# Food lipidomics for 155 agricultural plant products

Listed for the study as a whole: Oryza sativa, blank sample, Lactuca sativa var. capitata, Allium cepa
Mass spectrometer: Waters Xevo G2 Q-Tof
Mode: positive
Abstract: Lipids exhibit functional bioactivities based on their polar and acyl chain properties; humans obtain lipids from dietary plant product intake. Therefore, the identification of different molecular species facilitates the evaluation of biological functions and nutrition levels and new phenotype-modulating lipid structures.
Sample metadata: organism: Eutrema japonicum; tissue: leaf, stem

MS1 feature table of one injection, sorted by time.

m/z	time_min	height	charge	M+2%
1446.054	4.16	8.1e2	-	-
764.512	4.16	8.1e2	-	-
1445.028	4.16	7.4e2	-	-
1521.133	4.16	7.4e2	-	-
811.570	4.16	6.3e2	-	-
724.482	4.16	4.8e2	-	-
812.568	4.19	8.8e2	-	-
852.598	4.19	3.5e2	-	-
1456.055	4.23	1.0e3	-	-
837.614	4.23	9.5e2	-	-
1414.015	4.23	6.2e2	-	-
1412.990	4.27	1.2e3	-	-
1471.087	4.27	1.1e3	-	-
839.625	4.27	7.0e2	-	-
335.273	4.30	1.1e3	-	-
1440.001	4.30	7.8e2	-	-
788.592	4.34	1.3e3	-	-
1469.040	4.34	1.0e3	-	-
190.960	4.34	7.5e2	-	-
925.524	4.34	6.9e2	-	-
908.686	4.34	6.1e2	-	-
703.486	4.34	4.7e2	-	-
815.574	4.37	1.2e3	-	-
963.678	4.37	8.0e2	-	-
427.370	4.45	5.7e2	-	-
686.483	4.45	4.5e2	-	-
1599.973	4.48	9.5e2	-	-
570.427	4.48	9.1e2	-	-
738.517	4.48	6.0e2	-	-
895.660	4.51	5.4e2	-	-
896.668	4.54	1.2e3	-	-
926.672	4.54	4.9e2	-	-
183.149	4.57	4.4e2	-	-
335.262	4.57	3.6e2	-	-
732.584	4.57	3.0e2	-	-
882.661	4.57	3.0e2	-	-
629.546	4.59	9.1e2	-	-
646.544	4.59	5.1e2	-	-
170.132	4.59	4.4e2	-	-
673.560	4.61	5.2e2	-	-
598.486	4.61	4.6e2	-	-
763.482	4.61	2.8e2	-	-
666.606	4.63	8.5e2	-	-
672.473	4.63	6.4e2	-	-
916.664	4.63	6.0e2	-	-
728.510	4.63	5.2e2	-	-
620.530	4.63	3.5e2	-	-
771.580	4.65	1.1e3	-	-
391.280	4.65	9.1e2	-	-
746.572	4.65	5.8e2	-	-
740.514	4.65	5.3e2	-	-
702.489	4.65	4.2e2	-	-
754.520	4.65	3.7e2	-	-
596.474	4.65	3.4e2	-	-
770.555	4.68	1.1e3	-	-
540.530	4.68	7.3e2	-	-
702.511	4.68	5.7e2	-	-
922.699	4.68	4.2e2	-	-
699.473	4.68	3.4e2	-	-
170.128	4.69	4.5e2	-	-
128.108	4.69	4.4e2	-	-
867.653	4.69	4.1e2	-	-
908.678	4.72	4.1e2	-	-
1469.094	4.72	3.9e2	-	-
718.541	4.72	3.3e2	-	-
885.530	4.74	1.1e3	-	-
1473.089	4.74	6.8e2	-	-
854.660	4.74	5.4e2	-	-
910.690	4.74	5.4e2	1	-
568.429	4.74	4.4e2	-	-
576.500	4.74	4.0e2	-	-
834.661	4.76	9.1e2	-	-
672.462	4.76	6.5e2	-	-
717.513	4.76	5.4e2	-	-
713.476	4.76	4.9e2	-	-
699.498	4.76	4.3e2	-	-
569.443	4.76	3.5e2	-	-
678.562	4.78	7.1e2	-	-
824.596	4.80	8.0e2	-	-
261.222	4.80	7.3e2	-	-
882.673	4.80	3.5e2	-	-
856.635	4.80	3.3e2	-	-
797.574	4.84	1.1e3	-	-
188.958	4.84	8.4e2	-	-
575.519	4.84	4.3e2	-	-
896.650	4.84	4.2e2	-	-
826.629	4.86	7.2e2	-	-
149.025	4.86	6.9e2	-	-
750.613	4.86	3.1e2	-	-
662.570	4.89	1.2e3	-	-
171.150	4.89	6.5e2	-	-
640.507	4.89	4.0e2	-	-
692.513	4.89	3.7e2	-	-
1194.815	4.90	1.1e3	-	-
648.550	4.90	1.0e3	-	-
169.135	4.90	6.0e2	-	-
810.619	4.90	6.0e2	-	-
818.640	4.90	5.1e2	-	-
922.683	4.90	3.8e2	-	-
611.183	4.92	9.3e2	1	32
1052.624	4.92	5.9e2	-	-
881.668	4.92	3.2e2	-	-
693.452	4.93	1.1e3	1	-
893.517	4.93	9.2e2	-	-
779.638	4.93	4.5e2	-	-
742.526	4.94	5.1e2	-	-
697.480	4.95	9.6e2	-	-
431.388	4.95	8.3e2	-	-
928.696	4.95	7.2e2	-	-
584.523	4.95	6.3e2	-	-
839.633	4.95	6.3e2	-	-
885.538	4.95	4.6e2	-	-
171.155	4.95	4.3e2	-	-
799.615	4.95	2.8e2	-	-
595.468	4.96	1.0e3	-	-
896.671	4.96	1.0e3	-	-
856.598	4.96	9.1e2	-	-
139.125	4.96	7.2e2	-	-
431.379	4.96	6.0e2	-	-
817.644	4.96	5.9e2	-	-
696.464	4.96	4.7e2	-	-
678.640	4.97	5.2e2	-	-
660.572	4.97	3.4e2	-	-
781.549	4.98	9.9e2	-	-
657.586	4.98	7.4e2	-	-
391.286	4.98	1.1e3	-	-
800.608	4.98	1.0e3	-	-
924.700	4.98	8.5e2	-	-
827.696	4.98	7.4e2	-	-
912.698	4.98	7.3e2	-	-
795.579	4.98	6.7e2	-	-
828.658	4.98	4.5e2	-	-
802.636	4.98	3.4e2	-	-
568.429	4.98	3.0e2	-	-
147.932	4.99	9.1e2	-	-
796.602	4.99	5.0e2	-	-
427.375	4.99	5.0e2	-	-
795.597	4.99	4.9e2	-	-
592.552	4.99	4.4e2	-	-
692.500	4.99	4.3e2	-	-
796.561	4.99	4.0e2	-	-
828.627	4.99	3.4e2	-	-
842.599	4.99	6.9e2	1	-
838.621	4.99	5.7e2	-	-
769.561	4.99	4.2e2	-	-
463.426	4.99	3.8e2	-	-
570.440	4.99	3.4e2	-	-
661.547	4.99	3.0e2	-	-
313.272	4.99	2.9e2	-	-
671.463	5.00	1.3e3	-	-
190.960	5.00	1.1e3	-	-
925.708	5.00	5.7e2	-	-
844.616	5.00	5.3e2	-	-
929.700	5.00	3.9e2	-	-
684.578	5.00	3.1e2	-	-
575.484	5.00	9.3e2	-	-
149.933	5.00	8.4e2	-	-
660.560	5.00	6.0e2	-	-
584.517	5.00	5.0e2	-	-
728.549	5.00	3.6e2	-	-
695.450	5.01	1.1e3	-	-
188.956	5.01	7.2e2	-	-
854.670	5.01	6.0e2	-	-
391.337	5.01	5.1e2	-	-
1043.776	5.01	4.3e2	-	-
1057.789	5.01	4.3e2	-	-
761.614	5.01	4.2e2	-	-
658.589	5.01	3.8e2	-	-
743.540	5.01	3.6e2	-	-
908.530	5.01	1.3e3	-	-
667.612	5.01	1.0e3	1	19
188.959	5.01	8.1e2	-	-
796.584	5.01	5.4e2	-	-
729.526	5.01	4.1e2	-	-
841.644	5.01	4.0e2	-	-
601.515	5.01	3.6e2	-	-
622.542	5.02	9.9e2	-	-
776.610	5.02	8.1e2	-	-
167.034	5.02	4.3e2	-	-
253.195	5.02	3.1e2	-	-
802.629	5.02	3.0e2	-	-
907.518	5.02	9.3e2	-	-
1042.733	5.02	6.5e2	-	-
574.487	5.02	5.3e2	-	-
391.281	5.03	1.2e3	-	-
597.491	5.03	6.3e2	-	-
1507.066	5.03	4.0e2	-	-
199.171	5.03	3.7e2	-	-
843.592	5.03	3.6e2	-	-
882.631	5.03	3.5e2	-	-
683.584	5.03	3.4e2	-	-
801.610	5.03	3.1e2	-	-
695.468	5.05	7.4e2	-	-
774.617	5.05	6.2e2	-	-
713.503	5.05	6.0e2	-	-
895.673	5.05	4.7e2	-	-
638.571	5.07	1.2e3	-	-
751.526	5.07	7.4e2	-	-
840.619	5.07	2.8e2	-	-
624.558	5.09	7.7e2	-	-
